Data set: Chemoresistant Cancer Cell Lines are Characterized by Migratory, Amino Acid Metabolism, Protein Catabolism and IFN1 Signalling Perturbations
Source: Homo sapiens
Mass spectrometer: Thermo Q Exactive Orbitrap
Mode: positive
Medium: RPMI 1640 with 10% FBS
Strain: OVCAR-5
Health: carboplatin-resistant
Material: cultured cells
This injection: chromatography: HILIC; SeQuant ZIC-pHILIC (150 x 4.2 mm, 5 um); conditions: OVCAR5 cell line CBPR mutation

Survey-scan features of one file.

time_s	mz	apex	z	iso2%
666	138.049	3.4e6	-	-
666	341.939	2.0e6	-	-
666	343.937	2.0e6	-	-
666	149.023	9.9e5	-	-
666	195.122	8.7e5	-	-
666	217.994	7.4e5	-	-
666	591.644	6.1e5	-	-
667	194.023	1.2e6	-	-
667	227.677	1.1e6	-	-
667	123.055	1.0e6	-	-
667	257.000	8.1e5	-	-
667	131.962	7.9e5	-	-
667	245.186	7.5e5	-	-
668	150.048	2.6e6	-	-
668	172.040	9.4e5	-	-
668	188.128	8.8e5	-	-
668	229.181	7.7e5	-	-
669	135.028	2.2e6	-	-
669	259.020	2.1e6	-	-
669	150.042	1.5e6	-	-
669	158.068	1.3e6	-	-
669	109.063	8.9e5	-	-
669	212.068	8.7e5	-	-
670	500.713	1.2e6	-	-
670	432.870	1.0e6	-	-
670	155.069	1.0e6	-	-
670	261.018	9.7e5	-	-
670	150.108	8.7e5	-	-
670	164.092	6.6e5	-	-
672	341.764	2.0e6	-	-
672	315.158	8.5e5	-	-
672	345.935	5.8e5	-	-
672	132.965	1.6e6	-	-
672	227.114	1.4e6	-	-
672	322.867	6.3e5	-	-
673	283.818	2.8e6	-	-
673	170.118	1.2e6	-	-
673	144.938	1.2e6	-	-
673	128.071	8.9e5	-	-
673	300.204	6.6e5	-	-
673	375.239	6.5e5	-	-
674	162.985	1.7e6	-	-
674	146.027	6.5e5	-	-
674	114.091	6.1e5	-	-
675	131.962	6.7e5	-	-
675	233.891	5.8e5	-	-
676	138.055	3.4e6	-	-
676	325.849	2.8e6	-	-
676	196.884	1.4e6	-	-
676	210.899	1.2e6	-	-
676	261.144	9.6e5	-	-
676	423.183	8.9e5	-	-
677	144.973	2.4e6	-	-
677	146.993	1.5e6	-	-
677	157.061	1.4e6	-	-
677	429.216	1.2e6	-	-
677	186.112	1.1e6	-	-
677	257.150	9.7e5	-	-
677	225.132	8.2e5	-	-
677	243.053	6.6e5	-	-
678	276.196	1.4e6	-	-
678	416.185	1.3e6	-	-
678	215.035	9.9e5	-	-
679	193.142	1.8e6	-	-
679	380.135	1.1e6	-	-
679	244.878	1.0e6	-	-
679	199.101	9.9e5	-	-
679	391.284	9.0e5	-	-
679	378.133	6.7e5	-	-
679	330.124	6.6e5	-	-
679	277.229	5.7e5	-	-
679	310.044	5.7e5	-	-
680	199.064	1.5e6	-	-
680	308.045	1.2e6	-	-
680	191.055	1.2e6	-	-
680	242.881	8.0e5	-	-
680	118.065	7.9e5	-	-
680	416.160	7.4e5	-	-
680	413.288	6.5e5	-	-
681	104.071	3.2e6	-	-
681	144.963	1.7e6	-	-
681	212.013	6.6e5	-	-
682	203.139	2.2e6	-	-
682	146.990	1.3e6	-	-
682	187.108	1.0e6	-	-
682	212.129	1.0e6	-	-
682	212.056	9.5e5	-	-
682	147.000	9.0e5	-	-
682	698.661	8.6e5	-	-
682	146.958	7.7e5	-	-
682	701.493	7.3e5	-	-
682	315.043	6.7e5	-	-
682	156.087	6.6e5	-	-
682	212.175	6.6e5	-	-
682	159.092	6.4e5	-	-
682	172.116	5.7e5	-	-
683	195.135	3.0e6	-	-
683	194.118	3.0e6	-	-
683	227.079	2.2e6	-	-
683	144.960	1.7e6	-	-
